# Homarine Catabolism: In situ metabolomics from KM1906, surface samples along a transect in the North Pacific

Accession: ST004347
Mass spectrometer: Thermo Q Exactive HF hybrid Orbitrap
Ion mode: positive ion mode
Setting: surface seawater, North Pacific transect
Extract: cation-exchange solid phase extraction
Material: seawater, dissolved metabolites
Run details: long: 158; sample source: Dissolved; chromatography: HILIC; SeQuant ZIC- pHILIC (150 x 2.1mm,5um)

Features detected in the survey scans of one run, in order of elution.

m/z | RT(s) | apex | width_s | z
316.285 | 229 | 1.7e4 | 37 | -
111.045 | 229 | 1.6e4 | 17 | -
172.133 | 229 | 1.5e4 | 28 | -
118.123 | 230 | 7.3e4 | 36 | -
111.067 | 230 | 3.9e4 | 20 | -
456.884 | 230 | 1.7e4 | 20 | -
211.200 | 230 | 1.6e4 | 26 | -
148.040 | 230 | 1.6e4 | 10 | -
196.097 | 230 | 1.6e4 | 12 | -
96.056 | 231 | 6.8e4 | 8 | -
69.046 | 231 | 5.8e4 | 14 | -
261.121 | 231 | 5.4e4 | 88 | -
120.056 | 231 | 4.8e4 | 9 | -
107.061 | 231 | 4.4e4 | 19 | -
110.072 | 231 | 3.9e4 | 20 | -
85.052 | 231 | 3.6e4 | 14 | -
84.056 | 231 | 3.2e4 | 9 | -
84.081 | 231 | 2.6e4 | 38 | -
97.051 | 231 | 2.5e4 | 8 | -
70.041 | 231 | 2.5e4 | 14 | -
304.249 | 231 | 2.2e4 | 5 | -
126.078 | 231 | 1.9e4 | 15 | -
182.987 | 231 | 1.9e4 | 9 | -
278.212 | 231 | 1.8e4 | 61 | -
150.128 | 231 | 1.6e4 | 8 | -
315.301 | 232 | 4.4e4 | 245 | -
226.054 | 232 | 2.8e4 | 31 | -
112.087 | 232 | 2.5e4 | 69 | -
120.081 | 232 | 2.1e4 | 17 | -
144.081 | 232 | 2.0e4 | 17 | -
170.093 | 232 | 1.8e4 | 40 | -
159.999 | 233 | 8.0e4 | 23 | -
121.040 | 233 | 6.1e4 | 31 | -
233.186 | 233 | 2.2e4 | 14 | -
359.055 | 233 | 1.8e4 | 20 | -
391.961 | 233 | 1.7e4 | 27 | -
262.238 | 233 | 1.6e4 | 20 | -
318.028 | 233 | 4.3e4 | 104 | -
183.161 | 233 | 2.6e4 | 46 | -
202.032 | 233 | 2.6e4 | 21 | -
401.888 | 233 | 1.9e4 | 42 | -
199.054 | 233 | 1.9e4 | 108 | -
275.176 | 233 | 1.7e4 | 20 | -
178.123 | 234 | 2.1e4 | 98 | -
125.083 | 234 | 2.0e4 | 48 | -
208.170 | 235 | 2.1e4 | 69 | -
178.986 | 235 | 1.7e4 | 7 | -
202.217 | 235 | 1.7e4 | 14 | -
182.118 | 236 | 3.8e4 | 19 | -
105.070 | 236 | 2.0e4 | 23 | -
302.306 | 236 | 1.9e4 | 17 | -
173.092 | 237 | 3.5e4 | 36 | -
170.045 | 237 | 1.8e4 | 8 | -
192.123 | 237 | 1.7e4 | 37 | -
193.095 | 238 | 2.4e4 | 19 | -
155.082 | 238 | 2.4e4 | 42 | -
124.112 | 238 | 1.9e4 | 29 | -
153.091 | 238 | 1.8e4 | 34 | -
335.979 | 239 | 4.7e4 | 131 | -
184.083 | 239 | 2.2e4 | 14 | -
222.113 | 239 | 2.0e4 | 54 | -
104.037 | 239 | 1.7e4 | 34 | -
172.133 | 239 | 1.7e4 | 20 | -
113.060 | 240 | 1.6e4 | 10 | -
140.046 | 241 | 2.9e4 | 21 | -
143.082 | 241 | 2.6e4 | 34 | -
126.075 | 241 | 2.1e4 | 62 | -
227.201 | 241 | 1.9e4 | 42 | -
394.353 | 241 | 1.7e4 | 27 | -
197.129 | 241 | 1.6e4 | 25 | -
398.995 | 241 | 1.6e4 | 7 | -
366.374 | 242 | 1.7e4 | 33 | -
142.004 | 242 | 1.6e4 | 19 | -
208.191 | 242 | 1.5e4 | 24 | -
128.144 | 243 | 3.1e4 | 40 | -
356.280 | 243 | 2.1e4 | 76 | -
383.115 | 243 | 1.9e4 | 13 | -
552.872 | 243 | 1.8e4 | 25 | -
89.080 | 244 | 7.7e4 | 19 | -
84.058 | 244 | 3.4e4 | 70 | -
339.088 | 244 | 2.1e4 | 13 | -
150.128 | 244 | 1.8e4 | 9 | -
90.111 | 245 | 1.7e4 | 7 | -
382.131 | 245 | 1.6e4 | 33 | -
136.062 | 245 | 1.6e4 | 30 | -
338.057 | 246 | 3.3e4 | 15 | -
164.067 | 246 | 2.3e4 | 118 | -
168.158 | 246 | 2.2e4 | 58 | -
228.123 | 246 | 1.9e4 | 32 | -
141.984 | 246 | 1.8e4 | 6 | -
306.181 | 246 | 1.7e4 | 68 | -
155.107 | 247 | 2.1e4 | 13 | -
399.395 | 247 | 2.0e4 | 15 | -
240.919 | 247 | 1.8e4 | 33 | -
65.027 | 247 | 1.6e4 | 15 | -
60.058 | 248 | 2.0e4 | 51 | -
302.306 | 249 | 1.8e4 | 13 | -
115.087 | 250 | 4.6e4 | 34 | -
112.051 | 250 | 4.6e4 | 32 | -
216.160 | 251 | 1.8e4 | 5 | -
262.238 | 251 | 1.7e4 | 15 | -
105.034 | 251 | 1.5e4 | 6 | -
382.877 | 252 | 2.3e4 | 58 | -
148.035 | 252 | 1.9e4 | 32 | -
161.032 | 252 | 1.8e4 | 24 | -
122.060 | 252 | 1.7e4 | 22 | -
258.280 | 252 | 1.6e4 | 7 | -
141.114 | 253 | 8.6e4 | 21 | -
227.553 | 253 | 2.1e4 | 51 | -
187.127 | 253 | 1.8e4 | 77 | -
197.129 | 253 | 1.6e4 | 31 | -
113.035 | 254 | 1.9e4 | 22 | -
278.203 | 254 | 1.9e4 | 7 | -
101.080 | 255 | 1.6e4 | 75 | -
143.054 | 256 | 5.5e4 | 21 | -
475.298 | 256 | 2.4e4 | 92 | -
304.248 | 256 | 1.9e4 | 35 | -
175.050 | 256 | 1.8e4 | 15 | -
226.211 | 256 | 1.6e4 | 10 | -
422.870 | 258 | 1.6e4 | 21 | -
86.085 | 259 | 1.5e4 | 17 | -
78.956 | 260 | 2.0e4 | 77 | -
552.871 | 260 | 1.7e4 | 11 | -
125.037 | 261 | 1.7e4 | 28 | -
142.098 | 261 | 1.6e4 | 22 | -
165.066 | 261 | 3.3e4 | 33 | -
144.077 | 261 | 1.9e4 | 27 | -
438.380 | 262 | 2.4e4 | 89 | -
311.149 | 262 | 2.2e4 | 20 | -
167.082 | 263 | 2.1e4 | 6 | -
405.136 | 264 | 6.2e4 | 38 | -
367.332 | 265 | 1.7e4 | 7 | -
133.064 | 265 | 1.6e4 | 45 | -
153.077 | 266 | 1.7e4 | 24 | -
99.056 | 269 | 1.0e5 | 35 | -
150.085 | 269 | 2.8e4 | 50 | -
170.045 | 269 | 2.7e4 | 29 | -
162.985 | 269 | 1.8e4 | 10 | -
77.039 | 270 | 2.3e4 | 45 | -
334.311 | 270 | 2.0e4 | 27 | -
144.081 | 270 | 1.9e4 | 9 | -
218.212 | 270 | 1.9e4 | 35 | -
120.056 | 271 | 2.8e4 | 10 | -
97.051 | 271 | 2.5e4 | 37 | -
330.265 | 271 | 1.6e4 | 21 | -
150.128 | 272 | 1.6e4 | 16 | -
112.040 | 273 | 1.6e4 | 17 | -
122.060 | 274 | 1.6e4 | 11 | -
188.027 | 275 | 1.6e4 | 38 | -
188.000 | 275 | 3.0e4 | 19 | -
125.083 | 275 | 1.6e4 | 25 | -
104.037 | 275 | 1.6e4 | 8 | -
273.089 | 276 | 7.9e4 | 32 | -
183.186 | 276 | 1.7e4 | 32 | -
140.071 | 277 | 3.8e4 | 30 | -
150.055 | 277 | 2.2e4 | 34 | -
167.082 | 277 | 2.0e4 | 45 | -
130.109 | 277 | 2.0e4 | 18 | -
275.278 | 277 | 1.8e4 | 32 | -
304.249 | 279 | 1.8e4 | 6 | -
99.081 | 280 | 1.6e4 | 13 | -
288.254 | 280 | 1.6e4 | 22 | -
218.937 | 281 | 2.3e4 | 68 | -
357.099 | 281 | 2.1e4 | 71 | -
151.112 | 281 | 2.0e4 | 40 | -
318.301 | 281 | 1.9e4 | 93 | -
432.239 | 281 | 1.8e4 | 17 | -
474.894 | 282 | 3.3e4 | 130 | -
218.212 | 282 | 2.3e4 | 33 | -
134.118 | 282 | 1.9e4 | 34 | -
98.049 | 282 | 1.7e4 | 21 | -
251.223 | 282 | 1.6e4 | 49 | -
186.067 | 282 | 1.6e4 | 7 | -
186.009 | 283 | 3.3e4 | 13 | -
218.073 | 284 | 2.5e4 | 35 | -
278.904 | 284 | 2.4e4 | 62 | -
246.134 | 284 | 2.4e4 | 30 | -
359.205 | 284 | 2.3e4 | 42 | -
186.953 | 284 | 2.1e4 | 87 | -
222.113 | 284 | 1.9e4 | 35 | -
172.040 | 285 | 2.1e4 | 14 | -
394.353 | 285 | 2.0e4 | 42 | -
170.118 | 285 | 1.6e4 | 13 | -
97.042 | 286 | 2.7e4 | 29 | -
182.118 | 286 | 2.1e4 | 31 | -
154.050 | 286 | 2.1e4 | 21 | -
663.455 | 286 | 1.6e4 | 9 | -
153.077 | 286 | 1.6e4 | 23 | -
209.103 | 286 | 1.6e4 | 5 | -
316.189 | 286 | 1.6e4 | 19 | -
202.144 | 286 | 1.5e4 | 15 | -
196.091 | 287 | 3.1e4 | 32 | -
425.268 | 287 | 2.0e4 | 11 | -
91.051 | 287 | 1.8e4 | 32 | -
199.144 | 287 | 1.8e4 | 7 | -
166.087 | 287 | 1.7e4 | 28 | -
186.149 | 287 | 1.6e4 | 9 | -
122.060 | 287 | 1.6e4 | 8 | -
278.212 | 287 | 1.5e4 | 16 | -
178.986 | 288 | 2.4e4 | 42 | -
